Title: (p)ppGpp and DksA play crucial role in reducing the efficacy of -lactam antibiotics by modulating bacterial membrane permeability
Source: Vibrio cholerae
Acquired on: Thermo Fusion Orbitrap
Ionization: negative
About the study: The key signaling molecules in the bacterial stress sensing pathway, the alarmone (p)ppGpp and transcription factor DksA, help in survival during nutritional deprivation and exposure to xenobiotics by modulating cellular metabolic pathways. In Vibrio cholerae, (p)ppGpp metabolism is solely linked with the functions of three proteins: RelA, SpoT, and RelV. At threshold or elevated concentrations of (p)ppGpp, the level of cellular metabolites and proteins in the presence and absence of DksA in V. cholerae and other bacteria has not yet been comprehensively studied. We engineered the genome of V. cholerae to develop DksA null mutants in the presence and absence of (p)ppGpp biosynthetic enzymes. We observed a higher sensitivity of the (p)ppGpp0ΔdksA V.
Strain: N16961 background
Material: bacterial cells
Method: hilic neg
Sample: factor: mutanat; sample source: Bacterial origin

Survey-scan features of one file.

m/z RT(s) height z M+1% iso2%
228.9079 289 5.8e4 - - -
310.9579 289 4.2e4 - - -
238.9367 289 3.2e4 - - -
340.8144 289 2.8e4 - - -
384.8904 289 2.8e4 - - -
458.8230 289 2.6e4 - - -
348.9319 289 2.2e4 - - -
442.8490 289 1.7e4 - - -
332.9399 289 1.7e4 - - -
600.2576 289 1.6e4 2 42 -
534.7532 289 1.4e4 - - -
444.8463 289 1.4e4 - - -
498.7763 289 1.1e4 - - -
200.9807 289 8.5e3 - - -
466.9405 289 8.4e3 - - -
536.7505 289 8.3e3 - - -
511.9998 289 7.7e3 - - -
116.9446 289 6.8e3 - - -
666.6444 289 6.0e3 - - -
237.9158 289 5.5e3 - - -
406.8904 289 4.5e3 - - -
230.9050 291 2.2e4 - - -
212.9339 291 1.8e4 - - -
474.0437 291 1.8e4 - - -
143.0348 291 1.7e4 - - -
117.0073 291 1.6e4 - - -
368.9165 291 1.3e4 - - -
532.7560 291 1.1e4 - - -
154.9751 291 1.1e4 - - -
294.9840 291 9.6e3 - - -
549.9735 291 9.2e3 - - -
592.7120 291 9.0e3 - - -
462.8181 291 8.8e3 - - -
222.9627 291 8.8e3 - - -
516.7819 291 8.5e3 - - -
364.7938 291 7.5e3 - - -
602.5657 291 7.4e3 - - -
482.8026 291 6.9e3 - - -
310.9491 291 5.0e3 - - -
277.8610 292 5.0e4 - - -
302.8405 292 4.1e4 - - -
297.0829 292 3.3e4 - - -
304.8378 292 3.3e4 - - -
400.1112 292 3.2e4 1 21 -
264.8846 292 2.5e4 - - -
452.7029 292 2.2e4 - - -
286.8666 292 2.2e4 - - -
113.0243 292 2.0e4 - - -
241.8842 292 1.9e4 - - -
288.8637 292 1.7e4 - - -
450.7058 292 1.5e4 - - -
360.7992 292 1.5e4 - - -
362.7963 292 1.5e4 - - -
235.9186 292 1.4e4 - - -
526.6356 292 1.4e4 - - -
414.7470 292 1.3e4 - - -
528.6329 292 1.3e4 - - -
547.9766 292 1.2e4 - - -
380.7677 292 1.2e4 - - -
438.0672 292 1.1e4 - - -
510.6616 292 1.1e4 - - -
480.8051 292 1.0e4 - - -
584.5943 292 9.4e3 - - -
412.7499 292 7.7e3 - - -
312.8694 292 7.6e3 - - -
690.7359 292 7.6e3 - - -
542.8709 292 6.6e3 - - -
350.9119 292 6.2e3 - - -
117.0937 292 5.9e3 - - -
682.6184 292 5.6e3 - - -
424.8440 292 5.0e3 - - -
674.5008 292 4.9e3 - - -
139.0011 292 4.6e3 - - -
585.9327 292 4.6e3 - - -
117.0346 294 2.4e4 - - -
266.8818 294 1.8e4 - - -
117.0331 294 1.3e4 - - -
342.8118 294 1.2e4 - - -
434.7317 294 1.0e4 - - -
322.8433 294 7.1e3 - - -
469.9208 294 7.1e3 - - -
514.6561 294 5.7e3 - - -
406.9496 294 5.2e3 - - -
279.8580 296 5.7e4 - - -
339.2001 296 3.2e4 - - -
391.9938 296 2.2e4 - - -
117.0029 296 2.2e4 - - -
465.9263 296 1.6e4 - - -
380.0617 296 1.4e4 - - -
503.8825 296 8.6e3 - - -
390.2945 296 8.0e3 - - -
541.8564 296 7.9e3 - - -
543.8537 296 7.5e3 - - -
586.5917 296 7.2e3 - - -
190.9430 296 6.6e3 - - -
456.6979 296 5.5e3 - - -
362.8983 296 5.1e3 - - -
601.1532 298 5.7e4 1 23 30
356.0172 298 1.8e4 - - -
505.8795 298 1.1e4 - - -
476.0411 298 8.9e3 - - -
414.0883 298 8.2e3 - - -
358.0145 298 6.9e3 - - -
689.7221 298 6.9e3 - - -
178.0370 298 6.3e3 - - -
154.9655 299 2.5e4 - - -
467.9236 299 2.2e4 - - -
393.9910 299 1.7e4 - - -
410.2219 299 1.2e4 - - -
155.0097 299 6.5e3 - - -
216.9446 301 2.4e4 - - -
117.3568 301 1.6e4 - - -
116.6829 301 1.4e4 - - -
117.0050 301 1.4e4 - - -
175.0724 301 9.7e3 - - -
264.0880 301 5.8e3 - - -
173.1183 301 5.5e3 - - -
150.0419 303 2.7e4 - - -
377.1357 303 2.4e4 - - -
359.1251 303 1.6e4 - - -
487.6643 303 6.5e3 - - -
258.0637 303 5.9e3 - - -
264.8757 303 4.9e3 - - -
185.0455 305 1.9e4 - - -
301.1407 305 1.7e4 - - -
227.0441 305 9.9e3 - - -
524.6384 305 6.4e3 - - -
972.1346 305 6.0e3 - - -
144.1110 307 5.6e4 - - -
512.6589 307 1.2e4 - - -
93.0092 307 4.6e3 - - -
127.0399 308 2.5e4 - - -
340.0723 308 2.4e4 - - -
230.1035 308 2.1e4 - - -
171.0298 308 1.4e4 - - -
140.9860 308 1.0e4 - - -
990.1059 308 9.2e3 - - -
526.5413 308 7.7e3 - - -
201.1245 308 7.4e3 - - -
103.0399 308 5.1e3 - - -
156.0665 308 4.5e3 - - -
185.0567 310 5.0e4 - - -
389.2911 310 2.9e4 - - -
216.0990 310 2.3e4 - - -
251.0442 310 2.0e4 - - -
159.0662 310 1.9e4 - - -
289.0001 310 1.8e4 - - -
153.0668 310 1.3e4 - - -
686.3864 310 8.9e3 - - -
141.0668 310 7.8e3 - - -
273.0263 310 7.5e3 - - -
598.4772 310 7.4e3 - - -
362.9326 310 7.4e3 - - -
364.9298 310 7.4e3 - - -
146.9658 310 7.1e3 - - -
156.8657 310 6.4e3 - - -
116.0797 310 5.2e3 - - -
699.4799 310 4.8e3 - - -
155.8655 312 4.6e4 - - -
119.9468 312 3.0e4 - - -
464.5879 312 2.7e4 - - -
246.0985 312 1.9e4 - - -
155.0461 312 1.7e4 - - -
632.4222 312 1.5e4 - - -
171.0775 312 1.4e4 - - -
127.0511 312 1.1e4 - - -
170.0238 312 9.1e3 - - -
216.0645 312 8.8e3 - - -
717.4716 312 8.1e3 - - -
697.4824 312 7.5e3 - - -
522.5470 312 7.1e3 - - -
223.0289 312 7.0e3 - - -
374.6816 312 6.9e3 - - -
155.0713 312 6.3e3 - - -
491.6588 312 6.0e3 - - -
173.0091 314 5.6e4 - - -
408.6269 314 4.8e4 - - -
129.0192 314 3.1e4 - - -
690.3807 314 1.7e4 - - -
244.7874 314 1.7e4 - - -
704.3573 314 1.1e4 - - -
988.1089 314 1.1e4 - - -
111.0086 314 1.0e4 - - -
618.4453 314 9.4e3 - - -
189.8614 314 8.6e3 - - -
764.3134 314 7.8e3 - - -
253.8270 314 5.5e3 - - -
968.1403 314 5.3e3 - - -
260.7615 316 5.7e4 - - -
406.6296 316 4.5e4 - - -
336.6916 316 3.9e4 - - -
482.5594 316 3.9e4 - - -
314.7260 316 3.6e4 - - -
480.5623 316 3.6e4 - - -
157.9081 316 3.3e4 - - -
484.5567 316 3.2e4 - - -
556.4920 316 2.9e4 - - -
240.7933 316 2.6e4 - - -
390.6554 316 2.5e4 - - -
410.6242 316 2.4e4 - - -
558.4893 316 2.0e4 - - -
468.5826 316 2.0e4 - - -
329.1527 316 1.8e4 - - -
554.4948 316 1.8e4 - - -
320.7175 316 1.7e4 - - -
614.4507 316 1.7e4 - - -
211.0014 316 1.7e4 - - -
262.7589 316 1.7e4 - - -
688.3834 316 1.6e4 - - -
538.5205 316 1.5e4 - - -
692.3778 316 1.5e4 - - -
388.6581 316 1.4e4 - - -
630.4248 316 1.4e4 - - -
486.5540 316 1.2e4 - - -
302.7462 316 1.2e4 - - -
708.3516 316 1.1e4 - - -
462.5917 316 1.0e4 - - -
986.1113 316 1.0e4 - - -
130.9961 316 1.0e4 - - -
130.9573 316 9.6e3 - - -
544.5128 316 9.5e3 - - -
182.9301 316 9.4e3 - - -
672.4098 316 9.4e3 - - -
992.1027 316 8.6e3 - - -
218.8023 316 8.0e3 - - -
376.6788 316 7.9e3 - - -
972.1346 316 7.7e3 - - -
694.3753 316 7.7e3 - - -
213.8799 316 7.5e3 - - -
207.0511 316 7.5e3 - - -
223.9677 316 7.4e3 - - -
452.6086 316 7.0e3 - - -
702.3600 316 6.9e3 - - -
710.3491 316 6.9e3 - - -
488.5516 316 6.3e3 - - -
695.4850 316 5.9e3 - - -
502.6565 316 5.5e3 - - -
225.0261 316 5.0e3 - - -
780.2870 316 4.8e3 - - -
166.9836 317 5.7e4 - - -
112.8959 317 5.7e4 - - -
513.1496 317 5.1e4 1 21 -
318.7202 317 4.7e4 - - -
227.1402 317 4.6e4 - - -
155.9110 317 4.4e4 - - -
267.0737 317 4.3e4 - - -
146.8666 317 4.1e4 - - -
150.0420 317 4.1e4 - - -
242.7903 317 3.5e4 - - -
144.8696 317 3.5e4 - - -
216.0514 317 3.2e4 - - -
132.8862 317 2.9e4 - - -
377.0860 317 2.8e4 - - -
392.6528 317 2.8e4 - - -
210.9316 317 2.6e4 - - -
540.5179 317 2.5e4 - - -
404.6324 317 2.4e4 - - -
112.8970 317 2.4e4 - - -
209.0667 317 2.4e4 - - -
202.9605 317 2.3e4 - - -
258.1461 317 2.3e4 - - -
167.0210 317 2.2e4 - - -
96.9220 317 2.2e4 - - -
303.0504 317 2.1e4 - - -
70.9459 317 2.0e4 - - -
265.1481 317 1.9e4 - - -
72.9429 317 1.8e4 - - -
186.8285 317 1.7e4 - - -
221.9707 317 1.6e4 - - -
168.8575 317 1.6e4 - - -
135.0311 317 1.5e4 - - -
478.5650 317 1.5e4 - - -
274.0935 317 1.5e4 - - -
128.9990 317 1.5e4 - - -
194.9059 317 1.4e4 - - -
178.8429 317 1.3e4 - - -
706.3547 317 1.3e4 - - -
176.8433 317 1.3e4 - - -
218.1034 317 1.2e4 - - -
204.9574 317 1.2e4 - - -
296.7293 317 1.1e4 - - -
121.9439 317 1.1e4 - - -
634.4195 317 1.1e4 - - -
292.7350 317 1.0e4 - - -
148.8638 317 1.0e4 - - -
560.4867 317 1.0e4 - - -
628.4276 317 9.7e3 - - -
412.6217 317 9.4e3 - - -
178.8411 317 9.2e3 - - -
170.8333 317 8.8e3 - - -
159.9054 317 7.5e3 - - -
552.4976 317 7.4e3 - - -
224.8193 317 6.7e3 - - -
368.6648 317 6.6e3 - - -
156.0432 317 6.5e3 - - -
984.1145 317 6.0e3 - - -
346.9283 317 4.5e3 - - -
160.8435 319 2.2e4 - - -
172.8425 319 1.7e4 - - -
616.4482 319 1.4e4 - - -
261.8926 319 1.0e4 - - -
221.8524 319 7.9e3 - - -
178.9429 319 7.2e3 - - -
676.4042 319 6.8e3 - - -
974.1313 319 6.7e3 - - -
263.8896 319 6.2e3 - - -
258.8192 319 5.9e3 - - -
154.9336 319 4.8e3 - - -
158.1266 319 4.8e3 - - -
201.8020 321 3.7e4 - - -
259.8164 321 2.8e4 - - -
174.8395 321 1.6e4 - - -
166.8331 321 1.5e4 - - -
170.9111 321 9.6e3 - - -
157.8625 321 9.0e3 - - -
154.8686 321 8.2e3 - - -
473.2184 321 6.6e3 - - -
970.1374 321 6.3e3 - - -
221.8426 321 5.7e3 - - -
267.1968 321 5.7e3 - - -
188.9717 321 5.6e3 - - -
92.0252 321 4.9e3 - - -
159.8451 323 5.4e4 - - -
181.0717 323 5.2e4 - - -
208.9347 323 5.2e4 - - -
200.0565 323 4.7e4 - - -
158.8466 323 4.3e4 - - -
466.5852 323 2.8e4 - - -
163.8393 323 2.5e4 - - -
515.1465 323 2.2e4 - - -
542.5154 323 1.8e4 - - -
166.8605 323 1.6e4 - - -
394.6501 323 1.6e4 - - -
300.7491 323 1.6e4 - - -
294.7322 323 1.4e4 - - -
205.0653 323 1.3e4 - - -
169.8335 323 1.2e4 - - -
524.5442 323 1.1e4 - - -
402.1175 323 1.0e4 - - -
221.0668 323 9.8e3 - - -
298.7520 323 9.7e3 - - -
448.6138 323 9.2e3 - - -
152.9365 323 9.0e3 - - -
470.5799 323 8.8e3 - - -
147.0298 323 8.5e3 - - -
187.1088 323 8.1e3 - - -
219.8455 323 8.1e3 - - -
231.9786 323 7.4e3 - - -
191.0561 323 6.8e3 - - -
226.8164 323 6.8e3 - - -
340.2036 323 6.7e3 - - -
536.5240 323 6.2e3 - - -
213.0172 323 6.0e3 - - -
133.0505 323 4.9e3 - - -
396.6476 323 4.7e3 - - -
168.9141 324 1.3e4 - - -
284.1619 324 1.3e4 - - -
674.4068 324 1.2e4 - - -
196.0728 324 1.0e4 - - -
253.0931 324 9.4e3 - - -
600.4743 324 7.6e3 - - -
176.9810 324 7.4e3 - - -
762.3160 324 6.7e3 - - -
179.8418 324 5.7e3 - - -
93.0092 324 5.0e3 - - -
193.8156 326 1.8e4 - - -
513.6655 328 5.3e4 2 42 -
202.9874 328 5.2e4 - - -
514.6735 328 4.0e4 2 44 -
163.0400 328 1.8e4 - - -
316.7283 328 8.1e3 - - -
372.6897 328 6.8e3 - - -
271.2281 328 4.5e3 - - -
499.6498 330 5.8e4 2 33 -
146.0821 330 5.0e4 - - -
190.0043 330 1.2e4 - - -
311.0243 330 1.0e4 - - -
312.7338 330 9.6e3 - - -
177.8447 330 6.9e3 - - -
219.8554 330 6.7e3 - - -
225.0618 330 6.2e3 - - -
288.8637 330 5.1e3 - - -
522.6708 332 3.0e4 2 46 -
318.9759 332 2.6e4 - - -
214.0488 332 2.1e4 - - -
143.9155 332 1.2e4 - - -
242.0519 332 1.1e4 - - -
282.8090 332 8.8e3 - - -
134.0280 332 8.8e3 - - -
200.0331 332 8.7e3 - - -
468.8381 332 8.0e3 - - -
388.6639 332 7.7e3 - - -
486.6416 332 6.8e3 - - -
485.6343 332 6.3e3 - - -
386.6663 332 6.2e3 - - -
300.9646 332 5.6e3 - - -
374.6869 332 5.3e3 - - -
184.0101 332 5.1e3 - - -
292.8378 332 4.3e3 - - -
202.9874 333 5.6e4 - - -
